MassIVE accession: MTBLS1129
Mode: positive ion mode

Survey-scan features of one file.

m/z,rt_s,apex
493.320,447,2.4e4
218.151,447,4.0e3
351.218,447,2.1e4
383.166,447,7.9e3
435.179,447,7.7e3
752.529,447,6.4e3
669.416,447,6.2e3
779.532,447,5.6e3
389.176,447,4.5e3
128.062,447,3.8e3
717.411,447,3.8e3
115.054,447,3.7e3
453.159,447,3.5e3
513.341,447,3.4e3
293.225,448,1.1e4
518.358,448,9.2e3
752.520,448,6.9e3
329.577,448,6.6e3
247.167,448,5.1e3
829.546,448,4.6e3
768.581,448,4.5e3
259.166,448,4.4e3
389.182,448,4.2e3
494.317,448,6.3e3
269.224,448,3.9e3
480.344,448,8.7e3
399.259,448,3.2e3
354.280,449,4.6e3
378.297,449,5.3e3
400.304,449,4.1e3
310.308,449,3.5e3
343.286,449,1.7e4
125.084,449,9.8e3
679.415,449,8.1e3
149.082,449,5.1e3
460.269,449,3.4e3
325.271,450,4.7e3
217.104,450,7.3e3
150.102,450,3.6e3
428.335,450,5.8e3
383.277,450,4.5e3
166.106,450,4.1e3
310.310,450,9.8e3
241.883,450,8.4e3
340.301,450,4.2e3
613.476,451,7.4e3
146.980,451,5.6e3
354.285,451,5.0e3
359.237,451,4.0e3
445.332,451,3.6e3
256.263,451,1.6e4
744.589,451,5.9e3
403.283,451,5.5e3
601.515,451,3.3e3
219.210,452,2.2e4
352.177,452,1.8e4
311.150,452,1.8e4
238.222,452,1.2e4
255.232,452,8.4e3
381.301,452,7.6e3
334.205,452,7.0e3
293.177,452,6.9e3
318.225,452,6.9e3
738.398,453,1.6e4
742.775,453,1.2e4
735.670,453,2.0e4
484.437,453,2.0e4
378.184,453,1.3e4
796.541,453,7.8e3
510.450,453,1.6e4
804.400,453,1.5e4
753.360,453,1.5e4
529.254,453,1.2e4
360.209,453,1.1e4
714.950,453,6.8e3
585.316,453,5.9e3
473.585,453,5.6e3
755.490,453,4.2e3
490.219,453,4.1e3
697.295,453,3.6e3
376.182,453,3.5e3
726.398,453,3.5e3
476.196,453,3.4e3
716.915,453,3.3e3
325.138,454,1.6e4
721.554,454,4.8e3
107.049,454,3.8e3
757.374,454,6.1e3
739.401,454,5.8e3
518.357,454,4.3e3
777.384,454,4.1e3
245.224,455,8.6e3
633.516,455,6.7e3
740.480,455,6.1e3
706.586,455,5.5e3
599.501,455,4.5e3
149.094,455,4.3e3
777.374,455,3.9e3
717.895,455,3.9e3
588.448,455,3.4e3
